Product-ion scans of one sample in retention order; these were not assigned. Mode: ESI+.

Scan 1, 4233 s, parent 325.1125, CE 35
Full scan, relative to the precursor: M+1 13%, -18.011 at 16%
[[163.8850,3%], [204.0177,2%], [207.9795,4%], [213.1363,4%], [215.0858,4%], [236.0876,5%], [251.1075,3%], [253.9285,7%], [258.7503,5%], [268.1401,32%], [269.1517,100%], [270.2164,17%], [272.0808,9%], [279.9101,4%], [289.1864,8%], [289.8718,29%], [308.0211,30%], [309.0752,5%]]

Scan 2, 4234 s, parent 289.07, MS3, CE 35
[[144.9706,33%], [162.8835,100%], [165.1244,16%], [201.7357,51%], [224.9975,43%], [253.2000,85%], [261.0965,31%], [271.3234,89%]]

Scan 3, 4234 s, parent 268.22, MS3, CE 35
[[212.0590,100%], [213.0917,8%], [252.2752,6%]]

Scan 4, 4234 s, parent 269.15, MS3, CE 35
[[150.1230,6%], [212.1018,54%], [213.1618,100%], [253.2786,17%]]

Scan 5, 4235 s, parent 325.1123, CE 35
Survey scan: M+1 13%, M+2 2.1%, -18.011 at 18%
[[127.0097,2%], [144.9384,7%], [182.9978,3%], [199.0550,3%], [210.8752,2%], [216.9899,3%], [224.9211,2%], [229.0963,3%], [247.0265,3%], [252.9324,7%], [265.0537,2%], [268.1702,90%], [269.2044,54%], [270.9684,34%], [288.8354,100%], [307.1062,29%]]

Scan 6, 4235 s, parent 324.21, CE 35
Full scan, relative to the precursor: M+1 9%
[[212.0364,3%], [268.1931,100%], [306.2784,3%]]

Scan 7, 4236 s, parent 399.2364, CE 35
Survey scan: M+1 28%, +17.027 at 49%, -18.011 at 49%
[[163.9525,9%], [165.0474,11%], [169.9250,7%], [179.0698,12%], [185.0600,31%], [218.9792,18%], [227.8449,9%], [238.9228,11%], [251.8798,8%], [254.9582,15%], [269.1604,87%], [281.3009,7%], [283.2743,17%], [285.1324,49%], [297.2769,6%], [311.2654,33%], [312.7200,17%], [324.3539,16%], [333.3016,5%], [337.2751,37%], [345.2925,12%], [351.1291,16%], [367.8903,54%], [371.0663,15%], [381.3316,100%]]

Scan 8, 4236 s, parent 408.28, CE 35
[[157.9738,4%], [196.9966,5%], [214.0991,47%], [260.0437,15%], [285.0327,10%], [318.0867,10%], [319.3309,12%], [325.0526,16%], [330.2072,13%], [337.3770,10%], [348.4048,6%], [354.9955,23%], [361.3185,7%], [362.2411,44%], [367.2859,14%], [377.3009,6%], [380.3819,9%], [390.2564,100%], [390.9174,21%], [399.3056,31%]]

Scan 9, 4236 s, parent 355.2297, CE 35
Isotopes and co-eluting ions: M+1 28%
[[123.0245,2%], [156.8987,2%], [200.8579,3%], [237.1066,3%], [253.1129,5%], [261.2148,3%], [263.2102,4%], [266.1553,3%], [271.2698,3%], [285.3025,2%], [295.0786,2%], [299.1511,5%], [309.3116,5%], [313.8566,16%], [319.2530,2%], [321.1455,3%], [331.8490,4%], [337.1858,100%]]

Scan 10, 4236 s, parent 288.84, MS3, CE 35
[[89.8687,96%], [158.9731,48%], [163.1593,100%], [173.0066,22%], [193.0958,24%], [231.2307,37%], [234.6176,29%], [240.9501,20%], [259.0438,16%], [271.1393,83%]]

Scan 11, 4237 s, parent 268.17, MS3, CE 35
[[169.5038,2%], [212.0697,100%]]

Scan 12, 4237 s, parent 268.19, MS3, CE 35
[[212.1432,100%], [252.2948,9%]]

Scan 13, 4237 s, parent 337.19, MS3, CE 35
[[117.1257,11%], [131.0822,34%], [133.1332,32%], [161.1095,12%], [194.6344,87%], [243.1012,19%], [259.2651,35%], [261.5182,5%], [279.4112,11%], [283.3893,14%], [295.5451,40%], [298.9666,25%], [309.2098,49%], [319.3903,100%]]

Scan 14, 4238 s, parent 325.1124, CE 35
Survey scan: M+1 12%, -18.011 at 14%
[[162.8410,18%], [193.0437,2%], [211.8649,2%], [213.1465,3%], [217.1166,4%], [224.2399,2%], [241.3043,4%], [246.9884,6%], [253.0515,5%], [258.1453,2%], [258.8734,21%], [265.1874,3%], [268.1840,51%], [269.2800,79%], [270.2843,5%], [271.0618,26%], [281.2048,4%], [288.8930,100%], [307.1727,20%]]

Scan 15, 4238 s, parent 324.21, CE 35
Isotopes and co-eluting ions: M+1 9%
[[212.0706,2%], [268.1479,100%], [306.1090,2%]]

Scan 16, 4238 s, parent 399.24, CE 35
[[192.1917,4%], [212.1891,4%], [213.0587,4%], [227.1183,5%], [227.9966,6%], [233.1673,5%], [237.0192,4%], [246.1260,3%], [255.0417,9%], [265.1917,6%], [269.1731,4%], [271.1251,7%], [283.3312,3%], [285.0377,6%], [296.8073,3%], [299.2261,9%], [309.2366,36%], [311.2865,32%], [315.1438,3%], [324.3609,3%], [327.3145,17%], [339.3525,11%], [344.2737,5%], [347.1924,7%], [355.1451,4%], [363.3122,4%], [367.1370,3%], [381.1639,100%]]

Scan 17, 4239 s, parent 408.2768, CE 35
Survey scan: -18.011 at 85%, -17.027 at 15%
[[126.0324,4%], [161.1055,12%], [168.8754,40%], [192.0928,16%], [246.1185,14%], [296.3308,17%], [337.1858,23%], [341.3197,6%], [353.7677,22%], [354.6901,9%], [358.4059,6%], [372.3176,7%], [374.1959,5%], [376.9714,16%], [380.4110,9%], [390.4749,100%]]

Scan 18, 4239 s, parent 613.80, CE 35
[[296.1393,39%], [387.3860,28%], [433.2939,35%], [435.0266,13%], [467.4752,16%], [486.2701,39%], [552.7567,45%], [576.9787,10%], [579.4469,7%], [591.4068,50%], [595.3727,100%], [596.3704,76%]]

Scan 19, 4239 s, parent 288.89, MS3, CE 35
[[191.2326,36%], [229.0870,22%], [241.1671,100%], [243.2652,41%], [245.1229,12%], [253.0029,60%], [270.9489,69%]]

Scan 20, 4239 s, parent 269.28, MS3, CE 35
[[212.0340,24%], [213.0881,100%]]

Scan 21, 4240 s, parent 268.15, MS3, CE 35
[[166.0809,3%], [212.1591,100%], [252.1526,9%]]

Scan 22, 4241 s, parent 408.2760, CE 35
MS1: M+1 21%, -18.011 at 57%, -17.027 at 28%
[[122.9517,4%], [166.0882,5%], [173.2263,4%], [196.9656,5%], [209.1273,11%], [238.2231,11%], [243.0300,12%], [253.3099,10%], [255.2962,16%], [260.2079,6%], [265.1960,11%], [269.1327,10%], [282.2032,4%], [287.0394,4%], [317.0519,8%], [318.2093,15%], [340.9972,6%], [343.2448,10%], [344.3456,5%], [355.0199,24%], [357.0452,23%], [359.2641,5%], [362.2323,14%], [363.1211,8%], [364.4036,5%], [370.2548,4%], [390.3510,100%], [391.3463,39%]]

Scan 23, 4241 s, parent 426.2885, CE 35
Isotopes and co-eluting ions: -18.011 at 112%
[[185.2396,33%], [242.9437,8%], [265.3219,10%], [294.3512,11%], [311.2904,98%], [314.0313,15%], [326.9947,60%], [330.2915,37%], [336.0790,100%], [340.4140,15%], [346.3415,26%], [354.3098,16%], [379.3496,20%], [380.8016,38%], [384.3207,10%], [385.4619,21%], [396.7570,43%], [399.1551,16%], [417.4193,82%]]

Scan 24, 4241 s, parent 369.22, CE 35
[[125.0399,4%], [161.1674,5%], [165.2128,3%], [178.8168,4%], [207.1531,4%], [211.1125,5%], [217.9027,7%], [221.1888,9%], [224.9991,7%], [235.0717,11%], [239.0705,5%], [249.1537,3%], [263.1242,6%], [267.2532,5%], [273.1174,4%], [280.1164,3%], [281.1595,12%], [283.1390,9%], [295.2297,24%], [309.2821,4%], [323.3022,20%], [324.1269,3%], [327.3699,4%], [333.2167,31%], [335.2393,4%], [337.3209,3%], [351.1507,100%], [352.3037,9%]]

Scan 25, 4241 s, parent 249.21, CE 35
[[78.8962,3%], [99.1102,5%], [101.1328,3%], [114.8975,36%], [117.0135,13%], [140.9431,5%], [162.9354,4%], [172.9929,100%], [174.9686,3%], [188.8733,2%], [191.1134,6%], [203.1689,10%], [205.0829,8%], [213.0222,4%], [230.8982,5%]]

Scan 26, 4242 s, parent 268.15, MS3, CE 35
[[184.0673,3%], [212.0770,100%], [252.0577,4%]]

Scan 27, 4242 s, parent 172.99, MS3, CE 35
[[114.9917,100%], [117.0962,44%]]

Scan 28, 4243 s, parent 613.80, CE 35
[[200.0007,11%], [203.2074,10%], [214.1103,19%], [273.2212,23%], [285.0938,7%], [320.8399,12%], [325.3616,49%], [425.4227,35%], [433.2167,24%], [440.4441,8%], [442.1363,6%], [443.1965,10%], [452.4973,30%], [468.4449,15%], [469.3615,19%], [477.4519,29%], [515.5958,28%], [523.5168,11%], [534.2189,52%], [538.5181,16%], [552.5545,17%], [567.4725,25%], [569.7449,6%], [577.3886,7%], [585.6310,15%], [594.5918,66%], [595.4106,100%], [599.6713,7%]]

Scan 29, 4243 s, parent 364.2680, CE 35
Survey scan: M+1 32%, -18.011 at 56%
[[108.9624,11%], [122.9789,14%], [136.9456,5%], [139.0985,3%], [147.0814,3%], [159.1739,5%], [169.0403,11%], [174.9131,5%], [178.8826,9%], [187.0521,9%], [215.0797,10%], [238.1046,7%], [239.0862,9%], [270.2634,5%], [275.1473,26%], [277.1409,8%], [281.2290,2%], [283.2959,9%], [321.1812,6%], [329.3298,5%], [333.1219,23%], [346.0898,100%], [347.2898,39%]]

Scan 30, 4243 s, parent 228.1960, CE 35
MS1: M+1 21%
[[95.0205,3%], [97.0255,2%], [108.9502,3%], [133.1270,2%], [135.1354,2%], [175.1695,46%], [186.8252,4%], [193.1913,100%], [210.1515,43%], [211.1577,85%]]

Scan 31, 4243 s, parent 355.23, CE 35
[[164.9533,7%], [173.0025,6%], [185.2354,13%], [213.0329,16%], [267.2353,38%], [269.1692,16%], [313.9145,8%], [331.7363,7%], [337.3376,100%]]

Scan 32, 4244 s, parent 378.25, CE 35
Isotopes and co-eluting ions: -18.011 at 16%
[[124.8801,40%], [140.9958,11%], [155.0880,20%], [169.1119,20%], [197.1919,11%], [213.2154,26%], [216.1994,38%], [220.9816,11%], [246.3027,13%], [261.0472,21%], [265.0204,10%], [266.0692,25%], [273.1752,12%], [276.7701,19%], [288.2140,38%], [291.2612,18%], [312.3904,16%], [314.3782,10%], [318.1591,10%], [321.1060,13%], [324.1002,50%], [329.9552,21%], [336.8071,13%], [342.1924,75%], [343.1547,51%], [360.3252,100%], [361.1109,80%], [369.2768,14%]]

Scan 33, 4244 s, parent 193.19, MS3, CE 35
[[93.2288,6%], [94.9954,10%], [119.0038,3%], [147.1172,4%], [149.2123,3%], [175.0640,100%]]

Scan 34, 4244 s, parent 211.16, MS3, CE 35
[[70.9407,2%], [81.1652,10%], [107.1505,4%], [107.9639,5%], [109.1866,5%], [119.0049,12%], [128.7833,16%], [151.2713,5%], [165.3872,5%], [169.1516,3%], [175.0719,46%], [193.0588,100%]]

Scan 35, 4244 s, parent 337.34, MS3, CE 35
[[161.2350,24%], [168.9172,9%], [177.1356,7%], [184.9312,17%], [201.1333,49%], [213.1919,19%], [225.0884,67%], [243.5197,10%], [259.0784,31%], [261.2839,12%], [263.3981,26%], [269.9153,18%], [282.9861,10%], [308.9727,8%], [319.2306,100%]]

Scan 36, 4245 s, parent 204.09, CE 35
[[96.0036,11%], [96.8870,3%], [113.9893,67%], [125.9501,16%], [127.0171,5%], [138.0364,35%], [143.9579,15%], [144.9946,4%], [149.9737,10%], [155.9046,18%], [167.9612,100%], [185.9805,34%]]

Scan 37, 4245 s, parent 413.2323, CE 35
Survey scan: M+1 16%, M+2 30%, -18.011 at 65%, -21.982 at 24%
[[166.9182,2%], [239.0701,10%], [241.2864,15%], [255.0577,3%], [269.2517,28%], [277.1246,3%], [282.1266,4%], [283.0732,17%], [284.9779,6%], [291.2567,25%], [296.2885,3%], [296.9108,3%], [298.1775,3%], [299.1628,7%], [311.2900,13%], [313.2207,14%], [319.2233,4%], [322.6673,13%], [325.3181,16%], [327.1753,12%], [337.9305,5%], [351.3762,4%], [353.2814,9%], [358.0399,3%], [370.8244,5%], [377.3530,16%], [395.2441,100%], [403.7715,3%]]

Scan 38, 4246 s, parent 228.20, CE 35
[[94.9099,2%], [108.9438,3%], [128.8654,3%], [135.0210,4%], [140.9768,2%], [150.9871,8%], [175.1430,69%], [186.8633,6%], [193.1502,100%], [210.2436,57%], [211.1726,83%]]

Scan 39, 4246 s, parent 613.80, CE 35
[[237.1512,21%], [248.2474,15%], [355.0270,13%], [399.4094,20%], [436.7884,29%], [470.2178,48%], [522.9352,53%], [525.3383,36%], [528.0349,19%], [532.6721,65%], [553.2628,19%], [595.4883,100%], [596.2269,26%]]

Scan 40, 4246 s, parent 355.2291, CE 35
[[209.2358,3%], [243.0043,3%], [253.2834,4%], [255.3036,2%], [297.2258,2%], [319.1069,5%], [337.2300,100%], [346.4105,4%]]

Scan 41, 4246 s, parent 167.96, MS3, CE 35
[[70.0425,2%], [97.7825,7%], [98.8923,3%], [109.9361,61%], [122.2681,6%], [124.9225,5%], [126.0670,100%], [127.0249,6%], [138.0104,7%], [149.9608,95%]]

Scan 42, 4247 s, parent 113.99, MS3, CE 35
[[95.9280,100%]]

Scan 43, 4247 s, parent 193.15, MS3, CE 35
[[70.7840,4%], [81.0711,3%], [120.8575,2%], [133.1306,15%], [134.9752,10%], [139.6948,2%], [146.9771,4%], [165.0320,4%], [175.1413,100%]]

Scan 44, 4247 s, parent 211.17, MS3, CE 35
[[151.2826,4%], [175.1325,36%], [193.1124,100%]]

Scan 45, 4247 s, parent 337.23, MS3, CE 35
[[122.4788,12%], [130.8697,8%], [145.0953,8%], [155.1624,13%], [157.1706,7%], [161.1252,3%], [165.0366,12%], [180.7399,13%], [185.2029,10%], [201.2836,5%], [209.2841,5%], [211.1879,3%], [215.2371,11%], [224.8333,9%], [240.9253,6%], [242.4005,6%], [243.0030,3%], [261.5084,10%], [269.1990,8%], [301.4538,5%], [319.3686,100%], [322.3161,6%], [337.2260,2%]]

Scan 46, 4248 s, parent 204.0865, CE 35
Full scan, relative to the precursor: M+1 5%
[[95.9717,18%], [96.9474,3%], [113.8947,68%], [125.9124,21%], [137.9493,33%], [143.9587,17%], [145.0843,2%], [150.0303,10%], [155.9425,24%], [167.9195,100%], [186.0125,33%]]

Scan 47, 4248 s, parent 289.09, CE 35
[[127.0601,79%], [144.8883,2%], [169.1530,3%], [199.0096,6%], [200.0858,9%], [211.0728,14%], [223.2046,26%], [224.8541,3%], [229.9156,9%], [233.9966,2%], [241.1154,11%], [253.0581,62%], [256.8384,4%], [258.9539,6%], [271.1500,100%], [280.1564,17%]]

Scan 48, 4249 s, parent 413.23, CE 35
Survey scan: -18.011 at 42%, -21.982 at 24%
[[180.9951,5%], [199.2569,6%], [209.1384,8%], [213.0165,7%], [223.0440,6%], [226.0301,5%], [229.1222,6%], [251.1587,8%], [255.2330,14%], [265.2290,10%], [269.1814,9%], [283.1721,21%], [285.1240,13%], [296.1009,12%], [297.1952,14%], [301.1667,8%], [305.3113,6%], [313.0623,33%], [319.3381,10%], [323.7779,10%], [325.2664,15%], [327.3442,20%], [338.3356,7%], [339.8487,11%], [357.7303,9%], [367.6852,6%], [377.2907,7%], [395.3440,100%]]

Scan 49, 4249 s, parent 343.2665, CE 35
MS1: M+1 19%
[[294.1513,3%], [325.2189,100%], [326.0070,2%]]

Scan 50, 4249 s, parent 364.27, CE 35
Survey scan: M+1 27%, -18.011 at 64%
[[120.9405,10%], [125.0890,4%], [139.0336,10%], [203.1303,67%], [211.2429,5%], [218.0385,6%], [218.9790,8%], [235.9062,5%], [238.0784,34%], [247.9737,19%], [253.1066,6%], [262.2140,11%], [272.7743,13%], [274.1105,4%], [275.1473,35%], [283.2157,8%], [295.7040,10%], [303.1544,8%], [304.2943,10%], [305.0233,18%], [309.3261,13%], [310.3432,15%], [317.1042,5%], [328.2151,9%], [335.8806,23%], [346.2025,100%], [347.1859,44%], [355.0753,6%]]

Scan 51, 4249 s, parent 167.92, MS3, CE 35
[[82.9238,5%], [96.9857,15%], [98.0416,6%], [108.0471,2%], [109.8712,88%], [122.1313,9%], [125.9573,65%], [126.9745,8%], [149.9898,100%]]

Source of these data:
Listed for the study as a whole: food metagenome, blank sample
Acquired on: LTQ-FT (Thermo Fisher Scientific)
This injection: organism: food metagenome; food: Honey
Data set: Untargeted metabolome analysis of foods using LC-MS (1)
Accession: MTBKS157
